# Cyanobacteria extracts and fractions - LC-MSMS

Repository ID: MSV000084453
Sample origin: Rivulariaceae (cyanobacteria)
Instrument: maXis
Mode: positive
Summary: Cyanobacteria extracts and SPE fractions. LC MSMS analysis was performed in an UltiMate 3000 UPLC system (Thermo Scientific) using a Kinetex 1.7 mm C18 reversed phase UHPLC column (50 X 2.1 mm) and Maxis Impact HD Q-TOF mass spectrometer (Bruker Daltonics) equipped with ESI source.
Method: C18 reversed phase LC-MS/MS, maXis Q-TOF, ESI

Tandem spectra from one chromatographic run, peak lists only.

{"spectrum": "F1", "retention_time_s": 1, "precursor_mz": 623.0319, "x": [623.0318,558.0146,541.0079,540.0042,477.9853,475.9892,457.9782,455.9820,415.9669,413.9697,393.9638,351.9518,331.9422,289.9294], "rel": [100.0,26.5,9.0,82.5,30.8,18.1,5.9,15.0,10.2,11.1,18.9,7.6,9.4,5.5]}

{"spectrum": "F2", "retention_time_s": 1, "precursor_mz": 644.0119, "x": [644.0098,622.0308,617.9694,603.0185,602.0206,562.0075,558.0200,357.0651,356.0712,284.9966,237.0655], "rel": [100.0,5.3,3.7,4.8,28.6,3.4,4.0,5.8,4.7,6.0,6.4]}

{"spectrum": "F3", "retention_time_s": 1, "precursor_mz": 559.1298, "x": [559.1292,531.7026,402.9704,232.9522,226.0356,225.0466,220.9157], "rel": [100.0,1.1,1.1,1.1,1.0,1.0,1.0]}

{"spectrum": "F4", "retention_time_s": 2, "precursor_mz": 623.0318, "x": [623.0322,558.0147,541.0074,540.0040,477.9852,475.9893,457.9802,455.9821,415.9666,413.9695,393.9636,351.9509,331.9442,289.9298], "rel": [100.0,25.5,9.5,81.7,31.4,18.2,4.4,16.0,12.3,11.8,18.0,7.5,8.6,5.1]}

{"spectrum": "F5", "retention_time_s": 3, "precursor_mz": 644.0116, "x": [644.0124,622.0291,619.9659,603.0317,602.0235,562.0081,359.0185,357.0583,355.0592,343.1846,237.0608,223.0421], "rel": [100.0,7.3,5.7,5.7,25.1,4.1,5.7,4.6,10.9,4.1,4.9,5.6]}

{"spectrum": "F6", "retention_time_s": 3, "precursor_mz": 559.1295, "x": [559.1294,517.1069], "rel": [100.0,1.2]}

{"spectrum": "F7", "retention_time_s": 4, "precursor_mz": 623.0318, "x": [623.0317,558.0146,541.0068,540.0038,477.9850,475.9890,457.9794,455.9821,415.9662,413.9700,393.9629,351.9509,331.9432,289.9298], "rel": [100.0,26.7,8.5,85.7,34.8,17.8,4.9,16.8,11.8,11.6,18.4,7.3,8.3,5.7]}

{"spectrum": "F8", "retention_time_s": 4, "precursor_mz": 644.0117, "x": [644.0095,623.0364,622.0294,603.0278,602.0254,440.8444,396.8732,284.9957,237.0597,223.0479], "rel": [100.0,5.3,7.9,3.4,25.1,4.7,4.1,5.8,4.4,4.8]}

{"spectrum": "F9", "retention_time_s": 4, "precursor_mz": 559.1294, "x": [559.1286,531.5026,422.9817,299.0408], "rel": [100.0,1.3,0.8,0.9]}

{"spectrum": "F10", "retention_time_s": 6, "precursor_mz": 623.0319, "x": [623.0316,558.0152,541.0076,540.0037,477.9851,475.9892,457.9783,455.9819,415.9662,413.9700,393.9630,351.9504,331.9436,289.9297], "rel": [100.0,29.7,10.9,91.6,36.5,22.8,6.9,17.8,12.1,12.6,22.3,7.6,10.2,7.3]}

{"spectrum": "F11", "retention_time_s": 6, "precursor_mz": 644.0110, "x": [644.0114,637.9615,622.0455,603.0388,602.0231,435.1015,419.8836,393.9612,355.0565,299.0529,272.9337,237.0644,204.9039], "rel": [100.0,8.4,14.9,5.9,29.9,4.9,6.4,4.7,11.2,6.5,4.5,9.0,4.4]}

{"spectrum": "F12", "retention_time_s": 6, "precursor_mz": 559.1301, "x": [559.1294,557.1522,357.0741,167.0520], "rel": [100.0,1.6,1.0,1.0]}

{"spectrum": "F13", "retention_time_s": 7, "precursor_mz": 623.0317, "x": [623.0321,558.0151,541.0062,540.0035,477.9849,475.9891,457.9794,455.9820,415.9656,413.9700,393.9627,351.9507,331.9437,289.9297], "rel": [100.0,29.2,9.8,86.8,32.7,18.0,5.4,17.5,12.9,13.8,19.8,7.7,9.7,5.7]}

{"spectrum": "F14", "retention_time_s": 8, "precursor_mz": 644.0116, "x": [644.0117,617.9616,603.0187,602.0205,569.1105,562.0104,548.1537,356.0592,355.0618,327.1357,288.0381,237.0628,212.9332,207.0147], "rel": [100.0,4.2,5.3,29.4,4.0,4.3,3.9,4.1,7.7,3.7,7.7,14.6,3.7,3.6]}

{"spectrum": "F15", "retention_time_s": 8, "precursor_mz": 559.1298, "x": [559.1279,357.0589], "rel": [100.0,1.6]}

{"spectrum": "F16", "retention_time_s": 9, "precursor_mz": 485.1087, "x": [485.1082,443.1516,441.5069,438.1390,135.0064,130.9710], "rel": [100.0,3.5,4.8,4.0,3.6,3.7]}

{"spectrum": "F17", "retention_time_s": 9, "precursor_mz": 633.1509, "x": [633.1503,631.1817,622.0263,358.9024,357.0557], "rel": [100.0,2.3,2.8,1.7,2.8]}

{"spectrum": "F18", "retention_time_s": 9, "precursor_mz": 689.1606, "x": [689.1588,622.0275,602.0248,431.0807,430.0858,361.0176,360.0197,359.0200,357.0535,356.0632,355.0599,343.0060,239.0797,225.0256], "rel": [100.0,10.2,4.9,7.1,4.3,7.7,3.5,7.0,7.4,6.2,4.0,4.0,4.8,3.5]}

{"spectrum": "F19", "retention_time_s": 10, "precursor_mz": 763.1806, "x": [763.1787,429.0808,417.0270,361.0181,360.0200,359.0212,301.0431,300.0510,299.0479,283.0319,281.0369,239.0756,225.0262,167.0322], "rel": [100.0,5.1,5.1,8.2,4.2,6.4,5.2,7.0,9.5,4.8,4.5,4.9,7.2,4.4]}

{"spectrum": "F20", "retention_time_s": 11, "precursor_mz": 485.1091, "x": [485.1093,237.0574,227.0279], "rel": [100.0,5.1,4.7]}

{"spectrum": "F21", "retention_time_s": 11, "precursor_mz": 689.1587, "x": [689.1601,622.0321,602.0214,431.0824,429.0800,361.0191,360.0211,359.0197,357.0575,356.0643,355.0622,343.0072,239.0757,225.0281], "rel": [100.0,10.1,5.7,5.4,4.0,9.1,6.2,7.2,7.5,5.7,7.5,3.9,4.8,6.2]}

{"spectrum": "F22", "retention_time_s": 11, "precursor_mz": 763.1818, "x": [763.1796,505.1025,417.0271,359.0188,355.0646,301.0487,300.0493,299.0489,283.0336,239.0807,227.0212,167.0327,149.0217,140.0424], "rel": [100.0,3.9,3.8,7.2,4.2,6.7,7.6,8.0,5.1,5.9,3.4,4.8,5.0,3.5]}

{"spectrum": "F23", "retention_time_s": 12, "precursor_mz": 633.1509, "x": [633.1513,631.1722,316.8938,301.0469,223.0447], "rel": [100.0,3.3,1.8,1.8,2.1]}

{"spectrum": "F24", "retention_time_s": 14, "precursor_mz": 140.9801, "x": [137.9730,136.9755,135.9741,119.9587,118.9622,117.9614,102.8716,101.9458,100.9499,99.9482,84.0470,60.9128,59.9163,58.9156], "rel": [10.8,8.9,51.8,34.6,14.0,100.0,8.4,28.7,14.8,90.3,13.0,32.2,7.4,43.4]}

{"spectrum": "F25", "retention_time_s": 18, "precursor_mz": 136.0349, "x": [136.0349,120.0119,119.0060,110.0298,110.0040,109.0214,94.0080,91.9920,91.0211,84.0093,81.9790], "rel": [48.9,6.4,100.0,4.8,24.0,13.9,10.8,15.9,7.4,6.4,4.9]}

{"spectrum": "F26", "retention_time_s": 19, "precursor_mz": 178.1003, "x": [178.1003,163.0754,161.0597,160.0519,149.0707,148.0503,147.0788,146.0712,135.0538,122.0435,120.0523,105.0395,103.0230,91.0218], "rel": [100.0,42.1,14.9,19.2,45.4,50.2,18.9,19.8,36.2,22.1,27.0,21.9,24.9,15.0]}

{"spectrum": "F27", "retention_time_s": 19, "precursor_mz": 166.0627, "x": [121.0545,121.0355,120.0520,119.0425,118.9904,105.0138,104.0273,103.0231,100.9763,93.0382,91.0204,84.9252,79.0197,77.0036], "rel": [10.5,4.7,100.0,5.3,8.9,4.7,8.6,75.0,9.0,6.8,12.3,51.4,7.9,8.5]}

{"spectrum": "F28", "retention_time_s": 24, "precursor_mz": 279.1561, "x": [191.1056,190.1015,106.0422,105.0388,98.0281], "rel": [11.5,100.0,6.7,93.2,6.4]}

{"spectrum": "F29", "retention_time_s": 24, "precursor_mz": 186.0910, "x": [164.9683,154.9991,137.9715,136.9830,120.9604,119.9587,118.9723,117.9604,116.0412,103.9417,102.9462,101.9460,70.0286,60.9129], "rel": [9.8,18.4,39.5,16.9,10.6,66.3,15.8,12.1,72.0,11.5,13.2,45.0,100.0,11.0]}

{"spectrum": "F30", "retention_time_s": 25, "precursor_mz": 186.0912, "x": [164.9691,163.9689,139.9694,137.9714,136.9848,121.9568,119.9592,118.9708,116.0418,104.8688,102.9472,101.9458,70.0282,60.9121], "rel": [21.5,23.5,19.7,64.7,42.0,24.9,100.0,27.1,57.7,21.4,26.0,89.5,49.3,38.7]}

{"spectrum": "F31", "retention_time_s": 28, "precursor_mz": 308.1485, "x": [233.1116,191.1050,190.1016,189.1174,122.0673,106.0423,105.0390,86.0261], "rel": [18.6,11.8,100.0,5.3,17.8,7.0,70.2,6.8]}

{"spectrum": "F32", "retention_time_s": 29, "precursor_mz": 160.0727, "x": [160.0733,151.0173,142.0592,133.0074,130.9912,121.0058,117.9629,104.9730,103.0216,102.0252,100.0441,96.9973,88.0415,84.0476], "rel": [100.0,4.1,3.9,10.6,3.6,4.4,5.3,3.5,4.1,3.3,5.4,3.6,22.4,3.5]}

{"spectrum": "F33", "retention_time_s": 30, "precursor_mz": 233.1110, "x": [208.9346,190.1009,180.9406,164.9232,151.0249,130.0367,117.9613,105.0390,103.0233,99.9477,86.0284,84.9252], "rel": [9.4,35.5,4.2,4.8,5.8,4.1,5.1,100.0,7.6,12.7,6.8,4.9]}

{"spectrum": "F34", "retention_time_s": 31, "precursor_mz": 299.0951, "x": [299.0965,231.0544,213.0487,205.0363,189.0392,171.0276,163.0219,153.0155,147.0251,145.0091,129.0125,126.9955,118.9898,102.9927], "rel": [57.8,61.7,47.9,21.0,80.0,100.0,65.3,54.1,52.1,94.3,59.6,27.4,22.9,26.6]}

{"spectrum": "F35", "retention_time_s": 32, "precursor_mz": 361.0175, "x": [341.1042,333.2386,317.0997,301.1041,283.0908,273.1106,255.0979,249.0656,232.0536,231.0554,213.0408,190.1028,171.0297,86.0645], "rel": [21.1,36.8,16.6,51.9,35.2,100.0,48.4,21.0,15.6,27.2,34.8,19.0,21.3,21.8]}

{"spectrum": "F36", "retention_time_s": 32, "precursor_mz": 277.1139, "x": [275.1610,210.9334,203.0185,190.1032,154.9939,153.9865,130.9915,130.0378,128.9766,117.9610,105.0388,99.9482,87.0096,68.9962], "rel": [18.1,20.5,16.0,15.4,15.6,10.7,12.3,13.1,14.0,12.6,25.9,14.5,100.0,24.9]}

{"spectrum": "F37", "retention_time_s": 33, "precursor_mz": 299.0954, "x": [299.0974,231.0544,213.0484,191.0379,189.0393,173.0262,171.0268,163.0221,153.0145,147.0241,146.0095,145.0095,129.0124,126.9964], "rel": [48.2,73.3,44.3,29.0,100.0,25.8,82.0,97.2,46.3,49.4,33.2,91.4,66.5,54.3]}

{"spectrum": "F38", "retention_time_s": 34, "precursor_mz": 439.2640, "x": [439.2596,337.1791,261.1033,233.1104,216.0826,207.1284,191.1048,190.1021,188.0778,166.0643,148.0511,122.0683,120.0531,105.0396], "rel": [10.7,24.9,7.6,10.2,9.9,6.8,26.5,100.0,6.3,9.4,6.3,11.1,7.1,20.0]}

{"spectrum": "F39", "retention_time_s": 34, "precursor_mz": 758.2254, "x": [622.0268,503.1054,429.0808,415.0323,359.0211,355.0599,300.0479,299.0491,281.0384,239.0773,225.0251,167.0318,149.0195,136.0354], "rel": [28.4,25.1,29.9,39.5,60.4,56.3,27.3,100.0,41.5,42.1,23.8,32.1,28.6,70.1]}

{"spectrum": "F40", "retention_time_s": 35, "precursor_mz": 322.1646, "x": [233.1117,191.1053,190.1015,189.1199,122.0681,106.0420,105.0390,86.0266], "rel": [15.9,9.6,100.0,4.1,13.5,4.7,66.3,4.5]}

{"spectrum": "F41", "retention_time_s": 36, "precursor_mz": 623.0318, "x": [623.0317,558.0154,541.0051,540.0037,477.9850,475.9886,457.9781,455.9822,415.9653,413.9695,393.9630,351.9507,331.9432,289.9297], "rel": [100.0,30.3,10.4,88.4,32.1,21.0,5.8,17.1,12.4,13.9,18.6,7.6,9.8,5.7]}

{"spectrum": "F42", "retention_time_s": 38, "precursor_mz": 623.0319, "x": [623.0321,558.0155,541.0071,540.0041,477.9849,475.9893,457.9785,455.9829,415.9661,413.9705,393.9634,351.9502,331.9439,289.9303], "rel": [100.0,28.5,8.8,87.2,33.1,17.0,4.5,16.3,11.0,12.5,21.0,7.2,9.7,5.5]}

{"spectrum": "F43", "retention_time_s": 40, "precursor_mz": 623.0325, "x": [623.0314,558.0158,541.0072,540.0038,477.9857,475.9900,457.9779,455.9818,415.9662,413.9704,393.9628,351.9505,331.9427,289.9304], "rel": [100.0,22.5,7.2,73.0,27.2,15.4,4.5,12.3,10.2,10.1,13.7,6.8,6.7,4.1]}

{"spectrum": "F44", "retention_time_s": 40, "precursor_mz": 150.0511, "x": [146.0043,128.9927,127.9918,122.9869,118.0062,109.9781,104.9718,99.9931,86.9592,81.9792,70.9433,70.0282,68.9460,65.9834], "rel": [34.4,10.4,100.0,16.0,13.0,85.7,55.4,32.5,57.4,25.4,10.9,16.4,28.8,10.4]}

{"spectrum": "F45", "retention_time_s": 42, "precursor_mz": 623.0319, "x": [623.0317,558.0148,541.0060,540.0032,477.9846,475.9889,457.9788,455.9825,415.9654,413.9701,393.9640,351.9511,331.9428,289.9292], "rel": [100.0,26.8,8.5,85.2,30.8,18.9,5.5,15.6,10.4,11.3,17.5,6.7,10.0,5.5]}

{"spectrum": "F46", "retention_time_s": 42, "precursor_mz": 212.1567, "x": [212.1566,171.1353,170.1310,153.1221,152.1185,126.0996,114.0985,109.0706], "rel": [34.5,4.0,40.3,8.4,100.0,6.5,4.5,7.8]}

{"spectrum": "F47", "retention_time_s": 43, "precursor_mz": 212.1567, "x": [212.1567,170.1305,153.1214,152.1186,126.0998,110.0660,109.0700,96.0482,70.0283], "rel": [37.2,37.8,7.9,100.0,8.3,4.5,5.6,4.5,4.0]}

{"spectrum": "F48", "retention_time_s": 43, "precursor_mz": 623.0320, "x": [623.0317,558.0147,541.0063,540.0038,477.9855,475.9891,457.9781,455.9832,415.9666,413.9696,393.9633,351.9513,331.9438], "rel": [100.0,23.2,9.4,77.5,27.4,16.4,4.4,13.3,9.1,10.0,16.2,6.1,8.1]}

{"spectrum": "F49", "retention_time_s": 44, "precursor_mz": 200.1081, "x": [153.9878,138.0320,130.0588,111.0133,110.0292,108.0531,99.9902,91.0178,71.0323,70.0280], "rel": [8.0,7.0,100.0,9.7,5.7,6.1,6.0,13.2,6.6,91.9]}

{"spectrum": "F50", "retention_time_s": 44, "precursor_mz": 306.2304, "x": [306.2303,257.0746,229.0774,214.0667,189.0824,186.0694,167.1398,166.1363,162.0653,124.0834,105.0384,98.0623], "rel": [100.0,7.0,12.2,14.0,14.1,3.4,5.1,83.0,4.9,7.0,8.0,4.6]}

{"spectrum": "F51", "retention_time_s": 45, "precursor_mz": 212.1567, "x": [212.1566,171.1307,170.1310,152.1172,148.0513,131.9012,131.0566,126.1005,122.0324,109.0696,107.0513,94.0329,84.9254,67.0186], "rel": [54.0,10.9,65.7,100.0,9.4,9.2,7.7,14.5,13.9,10.9,9.6,13.5,10.4,9.1]}

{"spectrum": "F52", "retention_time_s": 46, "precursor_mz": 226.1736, "x": [226.1730,185.0482,184.1474,168.0419,167.1217,167.0372,166.1356,140.0232,107.0556,95.0530,93.0382,83.0147,81.0340,72.0195], "rel": [100.0,9.6,4.3,2.5,3.8,26.8,28.0,4.0,4.6,4.3,3.3,3.1,3.5,9.0]}

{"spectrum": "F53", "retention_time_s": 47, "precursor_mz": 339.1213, "x": [339.1215,294.8847,293.8917,292.8872,279.8598,278.8676,277.8617,217.0520,214.9651,213.9627,211.9640,198.9381,196.9401,118.0111], "rel": [13.2,45.9,9.5,100.0,33.0,8.6,76.7,19.7,9.3,62.0,41.3,15.3,7.7,6.2]}

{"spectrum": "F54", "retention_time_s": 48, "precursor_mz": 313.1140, "x": [313.1136,228.0759,227.0704,224.1789,213.0560,209.0596,203.0548,194.0628,185.0454,177.0383,176.0512,163.0252,148.0493,105.0386], "rel": [100.0,9.6,69.5,13.0,22.2,39.8,16.4,10.7,18.4,12.5,9.7,12.5,9.7,13.0]}

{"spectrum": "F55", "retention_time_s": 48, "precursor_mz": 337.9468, "x": [294.8835,292.8866,290.8885,286.1123,285.1093,277.8615,275.8643,258.1162,257.1130,244.0988,243.0967,229.1157,213.9610,211.9647], "rel": [25.6,46.4,21.9,32.7,27.3,40.6,18.5,74.5,100.0,18.5,28.8,42.2,30.7,38.6]}

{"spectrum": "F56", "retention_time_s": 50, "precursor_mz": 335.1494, "x": [303.1226,286.1138,285.1095,258.1147,257.1129,255.0980,243.0964,242.0889,229.1166,229.0788,228.0709,215.0634,214.1028,212.0867], "rel": [6.7,10.2,76.4,15.8,100.0,7.4,34.1,6.7,23.9,8.6,8.3,10.2,6.6,8.4]}

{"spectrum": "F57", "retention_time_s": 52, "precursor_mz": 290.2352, "x": [290.2351,288.2398,259.1891,247.1907,185.1097,173.1091,159.0927,152.0427,147.0551,140.0449,135.0543,121.0352,119.0566,105.0400], "rel": [100.0,27.1,13.9,13.9,12.7,12.9,13.0,13.3,16.0,45.5,25.9,37.3,12.7,17.3]}

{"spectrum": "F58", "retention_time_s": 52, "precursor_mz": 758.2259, "x": [503.1049,429.0820,416.0318,415.0288,359.0178,355.0606,300.0495,299.0497,281.0378,239.0779,225.0247,221.0667,167.0322,149.0199], "rel": [22.1,30.9,19.4,30.0,46.8,33.7,19.7,100.0,32.3,30.7,18.8,18.3,27.3,24.9]}

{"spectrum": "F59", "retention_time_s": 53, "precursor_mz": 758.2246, "x": [503.1058,429.0828,415.0305,359.0188,356.0612,355.0592,341.0095,300.0496,299.0498,281.0374,239.0780,225.0258,167.0327,149.0199], "rel": [24.1,30.2,31.5,60.1,18.7,37.7,18.9,38.8,100.0,41.7,46.1,29.0,24.5,28.8]}

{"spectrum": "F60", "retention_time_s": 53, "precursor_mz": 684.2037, "x": [622.0298,431.0814,430.0819,429.0840,360.0221,359.0180,356.0601,355.0603,341.0060,299.0493,284.9960,239.0777,225.0247,221.0660], "rel": [14.8,15.4,28.5,64.4,28.1,100.0,24.0,75.9,33.6,21.6,24.4,35.7,29.6,26.7]}

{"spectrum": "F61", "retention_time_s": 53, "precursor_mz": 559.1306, "x": [559.1292,358.0664,357.0610,356.0615,355.0671,301.0504,287.1133,286.9956,233.1080,227.0255,225.0249,209.0064,190.0984,158.0910], "rel": [100.0,3.1,7.2,3.5,2.4,3.4,3.4,4.4,2.4,3.2,3.6,2.8,3.6,3.2]}

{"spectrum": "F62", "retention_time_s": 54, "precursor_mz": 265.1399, "x": [233.1114,191.1048,190.1019,130.0217,122.0678,112.0092,106.0427,105.0389], "rel": [5.5,7.6,74.3,9.3,6.3,18.9,8.2,100.0]}

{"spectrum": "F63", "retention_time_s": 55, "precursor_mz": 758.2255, "x": [503.1047,429.0825,415.0282,360.0207,359.0208,355.0609,341.0071,300.0509,299.0486,281.0371,239.0784,225.0249,221.0664,167.0329], "rel": [22.8,27.8,33.4,15.9,51.0,40.9,15.6,25.4,100.0,37.5,39.4,25.0,20.0,22.0]}

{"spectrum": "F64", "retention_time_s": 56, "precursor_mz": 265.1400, "x": [233.1100,191.1044,190.1018,130.0220,122.0683,112.0096,106.0423,105.0390], "rel": [5.5,8.8,66.6,10.7,5.6,16.6,8.0,100.0]}

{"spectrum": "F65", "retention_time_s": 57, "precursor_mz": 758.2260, "x": [503.1052,429.0835,415.0311,359.0194,355.0591,341.0091,300.0488,299.0494,281.0376,239.0783,225.0262,221.0653,167.0326,149.0201], "rel": [35.1,27.7,42.9,61.7,39.3,25.5,26.5,100.0,50.7,48.3,32.1,23.6,22.3,31.8]}

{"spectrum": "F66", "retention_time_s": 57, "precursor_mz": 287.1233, "x": [287.1230,282.0086,233.1006,230.1210,229.1143,188.0872,185.1097,185.0477,169.0106,148.9881,147.0598,145.0743,109.0339,81.0348], "rel": [100.0,5.6,13.6,6.6,24.6,5.1,8.1,6.1,6.4,10.3,5.1,5.7,7.0,5.7]}

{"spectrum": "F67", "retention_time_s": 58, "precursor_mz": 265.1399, "x": [233.1087,191.1073,190.1010,130.0221,122.0669,112.0102,106.0431,105.0388,100.0430,86.0249], "rel": [4.6,5.2,61.4,7.2,4.6,12.5,10.0,100.0,5.9,4.6]}

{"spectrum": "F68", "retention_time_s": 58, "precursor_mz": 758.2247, "x": [503.1047,429.0830,416.0299,415.0301,359.0188,356.0608,355.0606,300.0494,299.0493,281.0360,239.0783,225.0239,167.0328,149.0196], "rel": [24.7,28.7,16.8,30.6,49.0,16.9,46.9,29.1,100.0,33.6,42.2,22.6,21.5,23.6]}

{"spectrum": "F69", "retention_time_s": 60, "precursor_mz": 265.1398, "x": [225.0857,191.1074,190.1022,187.1222,169.0472,161.0354,147.0929,130.0202,122.0686,119.0572,112.0097,105.9994,105.0388,68.9957], "rel": [4.3,9.7,75.1,4.5,4.4,5.4,5.1,6.9,6.7,4.4,20.2,5.4,100.0,6.6]}

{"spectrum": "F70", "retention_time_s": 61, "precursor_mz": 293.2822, "x": [293.2827,277.2572,276.2549,205.1763,163.1245,149.1065,135.0896,123.0889,121.0725,109.0701,107.0548,95.0528,84.0464,72.0446], "rel": [100.0,9.3,30.9,15.7,13.6,36.0,10.6,17.6,17.2,21.9,8.6,7.2,76.9,45.3]}

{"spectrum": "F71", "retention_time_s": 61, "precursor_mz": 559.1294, "x": [559.1295,358.0577,357.0597,356.0630,322.1259,301.0383,299.0532,293.2841,287.1227,227.0302,225.0457,224.0522,223.0445,211.1234], "rel": [100.0,4.5,7.0,3.7,4.4,3.3,3.5,5.5,3.4,3.3,5.2,4.6,4.7,3.8]}

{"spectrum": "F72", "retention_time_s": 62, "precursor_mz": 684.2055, "x": [430.0861,429.0830,360.0208,359.0200,356.0618,355.0601,341.0074,299.0484,284.9956,239.0780,225.0248,221.0648,167.0324,149.0195], "rel": [21.3,64.4,23.9,100.0,21.8,67.9,40.2,27.4,19.7,39.6,20.8,23.4,21.0,15.7]}

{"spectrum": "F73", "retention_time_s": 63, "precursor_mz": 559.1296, "x": [559.1295,358.0563,357.0630,301.0533,299.0493,286.9893,286.0016,285.0005,225.0405,224.0468,223.0437,199.1574,190.1003,86.0622], "rel": [100.0,4.9,2.9,3.0,3.1,2.4,3.3,3.4,3.7,3.5,3.5,3.1,2.7,3.0]}

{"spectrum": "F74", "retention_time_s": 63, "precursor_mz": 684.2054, "x": [430.0861,429.0827,361.0182,360.0218,359.0185,357.0590,355.0601,341.0089,299.0490,284.9968,239.0785,225.0257,221.0665,149.0210], "rel": [19.1,63.1,19.8,39.5,100.0,21.6,88.6,38.7,30.3,24.1,51.4,36.1,23.7,23.4]}

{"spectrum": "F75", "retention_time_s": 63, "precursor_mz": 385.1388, "x": [385.1382,300.1076,299.0969,297.9772,295.9825,287.1206,282.0899,281.0861,231.0528,213.0551,195.0415,193.0393,192.0805,190.1006], "rel": [100.0,8.9,59.3,6.2,5.1,5.7,10.5,86.6,9.5,54.8,46.8,5.1,5.9,7.6]}

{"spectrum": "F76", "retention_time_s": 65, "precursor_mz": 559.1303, "x": [559.1309,557.2250,415.0746,380.1430,373.1083,357.0508,356.0715,355.0615,300.0596,228.0236,227.0225,225.0246,223.0422,197.1083], "rel": [100.0,2.4,2.3,2.3,2.3,2.7,2.3,2.8,2.7,2.7,2.7,5.2,5.5,2.3]}

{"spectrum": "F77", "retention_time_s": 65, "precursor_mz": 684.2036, "x": [431.0808,430.0849,429.0824,361.0186,360.0182,359.0201,356.0627,355.0609,341.0067,299.0484,284.9958,239.0784,225.0279,149.0197], "rel": [24.1,28.1,62.5,21.0,42.9,100.0,28.0,72.7,36.5,25.9,27.7,48.4,27.7,18.7]}

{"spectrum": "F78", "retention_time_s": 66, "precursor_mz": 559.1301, "x": [559.1278,358.0475,357.0580,356.0610,301.0473,286.9904,284.9995,225.0276,224.0449,223.0469,190.1012,168.0770,139.0167,73.0123], "rel": [100.0,2.6,7.2,2.4,4.0,4.9,2.9,2.1,2.6,4.4,2.8,2.1,2.1,2.2]}

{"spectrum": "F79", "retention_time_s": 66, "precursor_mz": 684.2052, "x": [431.0846,430.0836,429.0813,361.0206,360.0206,359.0204,355.0585,341.0064,299.0492,284.9990,239.0790,225.0233,221.0661,167.0331], "rel": [23.7,32.3,67.5,15.8,29.0,100.0,66.3,29.5,29.0,14.7,30.3,35.8,25.0,19.5]}

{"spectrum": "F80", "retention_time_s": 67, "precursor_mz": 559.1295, "x": [559.1284,357.0621,356.0615,355.0582,301.0458,300.0469,299.0493,286.9903,281.0370,257.1124,226.0319,224.0445,158.0975,86.0614], "rel": [100.0,8.0,3.8,3.2,4.5,4.2,2.3,2.3,3.6,2.3,2.3,2.6,2.5,3.3]}

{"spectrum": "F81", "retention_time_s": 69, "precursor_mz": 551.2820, "x": [551.2850,359.0211,356.0590,355.0611,345.1307,302.1459,301.1385,299.0492,284.9933,281.0401,255.0961,225.0250,223.0466,190.1019], "rel": [100.0,4.0,5.8,28.9,5.6,9.1,48.4,17.3,10.0,9.3,4.1,10.5,19.3,4.1]}

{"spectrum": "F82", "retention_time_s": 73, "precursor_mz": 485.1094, "x": [485.1088,441.1201,375.3704,343.0753,335.1534,301.1039,301.0457,266.2015,251.1246,222.0782,181.0700,179.0343,120.0500,105.0378], "rel": [100.0,6.0,6.5,6.9,6.8,5.8,8.4,5.7,12.9,5.7,6.4,6.1,6.2,9.4]}

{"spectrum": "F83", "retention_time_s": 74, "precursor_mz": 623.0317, "x": [623.0315,558.0154,541.0078,540.0038,477.9843,475.9892,457.9780,455.9824,415.9668,413.9699,393.9620,351.9518,331.9429,289.9306], "rel": [100.0,27.7,9.4,89.9,33.6,19.1,4.3,15.3,9.3,12.7,18.0,7.5,9.9,5.3]}

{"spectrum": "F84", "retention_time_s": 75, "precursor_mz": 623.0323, "x": [623.0317,558.0151,541.0063,540.0038,477.9854,475.9907,457.9779,455.9822,415.9669,413.9693,393.9630,351.9499,331.9434,289.9294], "rel": [100.0,28.0,10.3,85.6,35.3,19.9,5.6,16.5,11.5,13.0,20.0,6.2,10.2,5.4]}

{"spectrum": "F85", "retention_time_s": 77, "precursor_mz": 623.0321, "x": [623.0317,558.0151,541.0054,540.0040,477.9858,475.9900,457.9786,455.9819,415.9651,413.9710,393.9637,351.9502,331.9431,289.9307], "rel": [100.0,30.0,9.7,90.0,33.0,19.9,5.4,19.0,13.5,13.0,20.5,7.7,9.7,5.5]}

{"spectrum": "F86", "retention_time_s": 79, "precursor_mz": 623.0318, "x": [623.0311,558.0145,541.0071,540.0041,477.9854,475.9882,457.9787,455.9836,415.9650,413.9706,393.9631,351.9510,331.9436,289.9298], "rel": [100.0,28.1,10.4,90.6,33.4,18.0,5.0,16.7,12.6,10.4,19.7,6.6,9.9,6.1]}

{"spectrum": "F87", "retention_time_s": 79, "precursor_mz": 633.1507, "x": [633.1500,631.1813,622.0377,358.0557,357.0602,356.0620,355.0577,301.0423,287.0037,286.0040,227.0299,225.0494,224.0465,190.1055], "rel": [100.0,3.5,4.1,6.7,5.6,7.7,8.2,5.2,3.3,3.8,3.3,4.6,3.4,3.5]}

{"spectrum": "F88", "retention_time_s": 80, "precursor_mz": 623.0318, "x": [623.0316,558.0142,541.0067,540.0037,477.9842,475.9894,457.9773,455.9828,415.9650,413.9692,393.9632,351.9491,331.9426,289.9306], "rel": [100.0,26.4,8.2,80.7,30.0,17.4,5.2,16.4,10.1,12.8,17.0,7.9,9.6,6.3]}

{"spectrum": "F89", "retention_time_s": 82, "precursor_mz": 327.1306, "x": [327.1299,263.0323,242.0905,241.0853,228.0741,227.0720,223.0735,209.0580,205.0815,190.1025,162.0688,141.0290,127.0097,105.0386], "rel": [100.0,5.3,8.9,20.9,4.8,44.7,16.3,13.5,8.4,31.1,9.6,6.6,5.0,16.4]}

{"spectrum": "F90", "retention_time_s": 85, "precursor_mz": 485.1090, "x": [485.1085,394.1355,391.0642,326.0290,300.0563,299.0492,296.3683,292.0035,268.0712,250.1092,223.0483,204.9501,151.0571,149.0187], "rel": [100.0,5.5,5.5,6.0,9.2,7.3,6.7,6.2,5.4,6.1,5.9,6.4,5.4,7.6]}

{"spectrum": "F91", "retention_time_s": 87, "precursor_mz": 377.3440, "x": [377.3430,375.3301,358.2990,302.0793,175.1277,163.0909,161.1079,147.0910,136.0347,135.0544,123.0876,121.0728,119.0568,95.0538], "rel": [26.3,18.8,32.7,14.0,15.5,13.5,14.7,21.8,100.0,39.6,16.5,16.3,20.2,17.3]}
